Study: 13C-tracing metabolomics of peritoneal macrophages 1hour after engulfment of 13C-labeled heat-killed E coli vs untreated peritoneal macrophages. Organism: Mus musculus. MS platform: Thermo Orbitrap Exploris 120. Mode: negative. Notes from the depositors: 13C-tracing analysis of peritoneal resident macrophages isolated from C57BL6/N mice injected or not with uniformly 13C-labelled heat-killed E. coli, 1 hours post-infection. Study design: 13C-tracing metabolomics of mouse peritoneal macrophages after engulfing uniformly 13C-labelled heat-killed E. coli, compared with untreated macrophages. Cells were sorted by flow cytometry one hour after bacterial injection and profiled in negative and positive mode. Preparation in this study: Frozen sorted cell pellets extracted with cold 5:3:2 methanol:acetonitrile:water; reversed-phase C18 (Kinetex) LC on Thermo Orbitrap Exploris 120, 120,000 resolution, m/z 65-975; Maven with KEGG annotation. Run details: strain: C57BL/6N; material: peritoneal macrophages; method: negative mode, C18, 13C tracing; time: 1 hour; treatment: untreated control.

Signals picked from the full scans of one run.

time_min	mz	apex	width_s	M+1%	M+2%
0.03	116.929	1.8e6	2	-	-
0.05	141.017	1.4e6	3	-	-
0.07	141.017	1.4e6	5	-	-
0.08	116.929	1.7e6	2	-	-
0.09	145.963	3.1e6	2	-	-
0.10	116.929	1.7e6	2	-	-
0.15	141.017	1.4e6	2	-	-
0.15	202.079	1.8e6	1	-	-
0.15	145.963	3.2e6	3	-	-
0.17	116.929	1.7e6	2	-	-
0.19	141.017	1.4e6	7	-	-
0.20	145.963	3.1e6	2	-	-
0.23	116.929	1.7e6	1	-	-
0.23	234.976	1.5e6	17	-	-
0.25	145.963	3.2e6	4	-	-
0.29	145.963	3.2e6	1	-	-
0.31	145.963	3.1e6	3	-	-
0.36	141.017	1.5e6	7	-	-
0.38	145.963	3.2e6	2	-	-
0.38	116.929	1.7e6	7	-	-
0.40	145.963	3.1e6	2	-	-
0.40	141.017	1.4e6	1	-	-
0.40	234.976	1.4e6	7	1	-
0.42	145.963	3.1e6	1	-	-
0.42	141.017	1.4e6	2	-	-
0.45	116.929	1.7e6	1	-	-
0.45	141.017	1.3e6	1	-	-
0.47	145.963	3.0e6	2	-	-
0.48	234.976	1.4e6	4	-	-
0.49	141.017	1.5e6	3	-	-
0.50	116.929	2.2e6	2	-	-
0.50	344.006	2.2e6	1	10	2
0.51	126.965	1.1e6	3	-	-
0.51	145.963	3.6e6	5	-	-
0.51	174.041	1.4e6	1	-	-
0.51	348.001	8.1e6	3	8	2
0.51	347.003	6.3e6	2	-	-
0.51	348.998	2.4e6	2	8	14
0.51	352.997	1.2e6	4	10	58
0.52	329.030	1.4e7	2	11	1
0.52	164.012	1.3e7	2	10	-
0.52	116.929	1.1e6	2	-	-
0.55	291.083	9.0e6	2	12	2
0.55	168.836	3.7e6	1	-	-
0.55	191.020	2.8e6	2	9	5
0.55	133.014	4.5e6	2	7	3
0.55	184.986	3.6e6	2	4	-
0.55	174.041	3.3e6	2	7	-
0.55	172.830	3.1e6	2	10	40
0.55	259.022	3.1e6	2	7	2
0.55	117.019	1.3e6	2	-	-
0.56	96.970	7.6e7	1	0	1
0.56	132.946	2.2e7	1	-	-
0.56	194.946	1.7e7	1	-	-
0.56	176.936	1.3e7	1	-	-
0.56	134.895	1.1e7	2	-	-
0.56	196.895	7.0e6	1	-	-
0.56	170.833	6.3e6	2	-	-
0.56	132.030	4.7e6	1	9	4
0.56	168.991	2.3e6	2	3	-
0.56	266.968	1.3e6	2	-	-
0.56	96.970	8.4e7	2	0	1
0.56	89.024	8.7e6	1	5	-
0.56	134.943	7.9e6	2	-	-
0.56	146.046	6.1e6	2	11	4
0.56	136.892	4.1e6	4	-	-
0.56	159.965	3.2e6	1	-	-
0.56	292.924	2.9e6	2	-	-
0.56	324.094	2.9e6	2	11	-
0.56	323.029	2.9e6	2	11	-
0.56	174.947	1.2e6	2	-	-
0.56	96.970	8.4e7	1	0	1
0.56	132.946	2.3e7	1	-	-
0.56	78.959	9.6e6	1	-	-
0.56	343.995	4.9e6	2	9	3
0.56	175.025	4.5e6	2	8	-
0.56	145.963	3.9e6	8	-	-
0.56	135.030	3.5e6	2	4	-
0.56	202.079	3.4e6	40	-	-
0.56	165.837	1.9e6	2	-	-
0.56	163.840	1.9e6	2	-	-
0.56	135.895	1.7e6	2	-	-
0.57	306.077	1.1e7	2	12	5
0.57	128.035	4.9e6	2	7	-
0.57	300.040	1.8e6	2	10	6
0.57	347.040	1.5e6	2	15	-
0.57	126.965	1.2e6	4	-	-
0.57	166.018	1.7e6	2	-	-
0.58	133.992	1.4e6	1	-	-
0.58	146.046	1.9e6	2	-	-
0.59	126.965	1.1e6	3	-	-
0.59	346.056	1.0e7	1	11	1
0.59	444.033	2.2e6	1	10	-
0.60	124.007	5.0e6	1	-	-
0.60	134.895	5.8e6	2	-	-
0.60	221.984	1.4e6	2	-	-
0.61	249.022	4.1e6	2	4	9
0.61	197.032	1.9e6	1	-	-
0.61	271.004	1.2e6	2	4	8
0.61	145.062	1.1e6	2	7	-
